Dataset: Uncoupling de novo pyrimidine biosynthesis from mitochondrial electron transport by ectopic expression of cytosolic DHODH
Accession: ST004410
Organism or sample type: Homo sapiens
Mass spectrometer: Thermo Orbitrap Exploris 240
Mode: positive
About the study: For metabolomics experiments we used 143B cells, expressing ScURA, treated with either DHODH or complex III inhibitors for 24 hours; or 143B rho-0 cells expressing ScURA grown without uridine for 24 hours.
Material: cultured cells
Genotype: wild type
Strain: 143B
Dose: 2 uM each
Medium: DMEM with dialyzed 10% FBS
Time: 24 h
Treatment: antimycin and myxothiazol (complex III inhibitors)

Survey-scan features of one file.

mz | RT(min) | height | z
284.197 | 8.44 | 3.0e5 | -
893.522 | 8.44 | 2.3e5 | -
652.053 | 8.44 | 2.1e5 | -
214.099 | 8.44 | 1.6e5 | -
646.045 | 8.44 | 1.5e5 | -
722.031 | 8.44 | 1.4e5 | -
893.367 | 8.44 | 1.4e5 | -
839.702 | 8.44 | 1.1e5 | -
400.244 | 8.44 | 1.0e5 | -
396.332 | 8.44 | 1.0e5 | -
776.955 | 8.45 | 1.0e6 | -
212.089 | 8.45 | 1.6e5 | -
837.029 | 8.45 | 1.6e5 | -
853.791 | 8.45 | 1.3e5 | -
840.783 | 8.45 | 1.1e5 | -
297.242 | 8.45 | 8.8e4 | -
184.076 | 8.47 | 1.2e6 | -
93.513 | 8.47 | 1.1e5 | -
239.139 | 8.48 | 1.4e6 | -
93.523 | 8.48 | 1.7e5 | -
279.686 | 8.48 | 1.5e5 | -
546.203 | 8.48 | 1.5e5 | -
415.175 | 8.48 | 1.4e5 | -
93.550 | 8.48 | 1.3e5 | -
104.109 | 8.48 | 1.2e5 | -
835.617 | 8.48 | 1.1e5 | -
166.107 | 8.48 | 1.0e5 | -
86.346 | 8.48 | 8.7e4 | -
653.147 | 8.48 | 8.0e4 | -
777.341 | 8.50 | 1.4e6 | -
777.032 | 8.50 | 1.4e6 | -
67.566 | 8.50 | 7.3e5 | -
422.036 | 8.50 | 7.2e5 | -
405.010 | 8.50 | 6.9e5 | 1
284.053 | 8.50 | 6.9e5 | 1
302.064 | 8.50 | 3.9e5 | -
122.071 | 8.50 | 2.5e5 | -
67.677 | 8.50 | 1.4e5 | -
829.844 | 8.50 | 1.3e5 | -
407.166 | 8.50 | 1.1e5 | -
266.109 | 8.50 | 1.0e5 | -
893.754 | 8.52 | 1.4e5 | -
572.068 | 8.52 | 1.1e5 | -
776.355 | 8.52 | 1.1e5 | -
193.134 | 8.52 | 9.3e4 | -
841.534 | 8.53 | 1.3e6 | 1
842.369 | 8.53 | 6.0e5 | -
870.323 | 8.53 | 1.9e5 | -
144.048 | 8.53 | 1.2e5 | -
196.080 | 8.53 | 1.1e5 | -
728.048 | 8.53 | 1.0e5 | -
251.185 | 8.53 | 9.3e4 | -
89.060 | 8.53 | 8.7e4 | -
706.066 | 8.55 | 1.2e6 | 1
777.495 | 8.55 | 8.5e5 | -
262.103 | 8.55 | 2.4e5 | -
212.090 | 8.55 | 2.1e5 | -
777.728 | 8.55 | 1.9e5 | -
187.071 | 8.55 | 1.9e5 | -
813.372 | 8.55 | 1.8e5 | -
93.532 | 8.55 | 1.7e5 | -
837.949 | 8.55 | 1.6e5 | -
721.817 | 8.55 | 1.6e5 | -
778.258 | 8.55 | 1.6e5 | -
96.044 | 8.55 | 1.1e5 | -
93.560 | 8.55 | 1.1e5 | -
835.531 | 8.55 | 1.0e5 | -
843.286 | 8.55 | 1.0e5 | -
138.055 | 8.56 | 1.3e6 | 1
168.065 | 8.56 | 1.0e6 | 1
615.155 | 8.56 | 4.8e5 | 1
212.043 | 8.56 | 4.0e5 | -
260.053 | 8.56 | 3.8e5 | -
840.450 | 8.56 | 2.2e5 | -
840.617 | 8.56 | 1.9e5 | -
840.699 | 8.56 | 1.9e5 | -
843.200 | 8.56 | 1.4e5 | -
838.366 | 8.56 | 1.2e5 | -
784.723 | 8.56 | 1.1e5 | -
178.123 | 8.56 | 9.8e4 | -
842.620 | 8.56 | 9.2e4 | -
777.418 | 8.58 | 9.3e5 | -
144.066 | 8.58 | 5.5e5 | -
324.059 | 8.58 | 2.8e5 | -
849.782 | 8.58 | 2.0e5 | 2
126.055 | 8.58 | 2.0e5 | -
274.092 | 8.58 | 1.5e5 | -
836.863 | 8.58 | 1.4e5 | -
191.066 | 8.58 | 1.4e5 | -
262.151 | 8.58 | 1.1e5 | -
849.699 | 8.58 | 1.1e5 | -
784.955 | 8.58 | 1.1e5 | -
730.012 | 8.58 | 8.9e4 | -
849.949 | 8.59 | 3.9e5 | -
171.005 | 8.59 | 1.7e5 | -
192.987 | 8.59 | 1.4e5 | -
98.060 | 8.59 | 1.1e5 | -
292.103 | 8.59 | 9.2e4 | -
488.882 | 8.59 | 9.1e4 | -
450.019 | 8.61 | 1.6e5 | -
338.077 | 8.61 | 1.5e5 | -
390.905 | 8.61 | 1.3e5 | -
837.113 | 8.61 | 1.2e5 | -
835.780 | 8.61 | 9.2e4 | -
299.121 | 8.62 | 1.2e5 | -
839.534 | 8.62 | 7.9e4 | -
850.116 | 8.64 | 2.1e5 | -
850.368 | 8.64 | 1.9e5 | -
235.093 | 8.64 | 1.9e5 | -
460.825 | 8.66 | 1.4e5 | -
438.843 | 8.67 | 9.0e5 | -
850.033 | 8.67 | 2.6e5 | -
204.134 | 8.67 | 1.0e5 | -
336.894 | 8.69 | 8.0e5 | 1
849.866 | 8.69 | 2.3e5 | -
658.742 | 8.69 | 1.3e5 | -
353.921 | 8.69 | 1.3e5 | -
433.887 | 8.70 | 6.4e5 | -
556.794 | 8.70 | 1.5e5 | -
514.838 | 8.70 | 1.4e5 | -
418.857 | 8.70 | 1.1e5 | -
459.903 | 8.70 | 9.6e4 | -
146.980 | 8.72 | 1.3e6 | 1
142.026 | 8.72 | 3.4e5 | -
417.860 | 8.72 | 1.8e5 | -
240.144 | 8.72 | 1.1e5 | -
232.140 | 8.72 | 9.9e4 | -
103.956 | 8.72 | 9.3e4 | -
618.575 | 8.73 | 1.8e5 | -
418.865 | 8.73 | 1.2e5 | -
618.450 | 8.75 | 3.3e5 | -
573.820 | 8.75 | 1.2e5 | -
842.537 | 8.75 | 9.1e4 | -
830.759 | 8.77 | 2.7e5 | -
705.797 | 8.77 | 2.3e5 | -
714.894 | 8.77 | 1.5e5 | -
221.077 | 8.77 | 1.4e5 | -
766.469 | 8.77 | 1.3e5 | -
145.986 | 8.77 | 1.3e5 | -
720.223 | 8.77 | 9.5e4 | -
549.400 | 8.77 | 8.5e4 | -
522.203 | 8.78 | 2.3e5 | -
766.546 | 8.78 | 2.1e5 | -
400.901 | 8.78 | 8.4e4 | -
824.098 | 8.78 | 7.9e4 | -
156.077 | 8.78 | 7.8e4 | -
706.083 | 8.80 | 7.5e5 | -
766.700 | 8.80 | 3.1e5 | -
830.341 | 8.80 | 2.1e5 | -
653.787 | 8.80 | 1.6e5 | -
711.865 | 8.80 | 1.4e5 | -
767.009 | 8.80 | 1.4e5 | -
830.258 | 8.80 | 1.3e5 | -
720.080 | 8.80 | 1.3e5 | -
823.930 | 8.80 | 1.2e5 | -
617.949 | 8.81 | 1.2e6 | -
617.823 | 8.81 | 9.4e5 | 2
618.199 | 8.81 | 8.5e5 | -
705.940 | 8.81 | 6.3e5 | -
766.778 | 8.81 | 3.5e5 | -
766.855 | 8.81 | 2.7e5 | -
711.936 | 8.81 | 2.4e5 | -
492.008 | 8.81 | 1.6e5 | -
706.799 | 8.81 | 1.4e5 | -
774.237 | 8.81 | 1.1e5 | -
764.088 | 8.81 | 7.9e4 | -
618.074 | 8.83 | 1.1e6 | -
335.074 | 8.83 | 1.1e6 | 1
706.370 | 8.83 | 5.5e5 | -
766.623 | 8.83 | 3.5e5 | -
830.508 | 8.83 | 2.5e5 | -
706.656 | 8.83 | 2.1e5 | -
712.223 | 8.83 | 1.9e5 | -
338.077 | 8.83 | 1.6e5 | -
833.209 | 8.83 | 9.8e4 | -
203.007 | 8.83 | 9.3e4 | -
664.675 | 8.83 | 9.1e4 | -
712.437 | 8.83 | 8.7e4 | -
774.391 | 8.83 | 8.4e4 | -
549.511 | 8.83 | 7.8e4 | -
830.592 | 8.84 | 3.0e5 | -
712.151 | 8.84 | 2.7e5 | -
712.008 | 8.84 | 2.6e5 | -
712.080 | 8.84 | 2.5e5 | -
766.932 | 8.84 | 2.2e5 | -
830.843 | 8.84 | 1.7e5 | -
838.757 | 8.84 | 1.2e5 | -
706.226 | 8.86 | 7.6e5 | -
617.698 | 8.86 | 3.5e5 | 1
830.424 | 8.86 | 2.5e5 | 2
190.957 | 8.86 | 1.5e5 | -
712.366 | 8.86 | 1.1e5 | -
711.793 | 8.86 | 1.1e5 | 2
262.140 | 8.86 | 8.0e4 | -
430.862 | 8.88 | 3.8e5 | -
830.675 | 8.88 | 2.2e5 | -
831.009 | 8.88 | 9.5e4 | -
720.366 | 8.88 | 7.9e4 | -
196.961 | 8.89 | 1.4e6 | -
116.011 | 8.89 | 6.4e5 | -
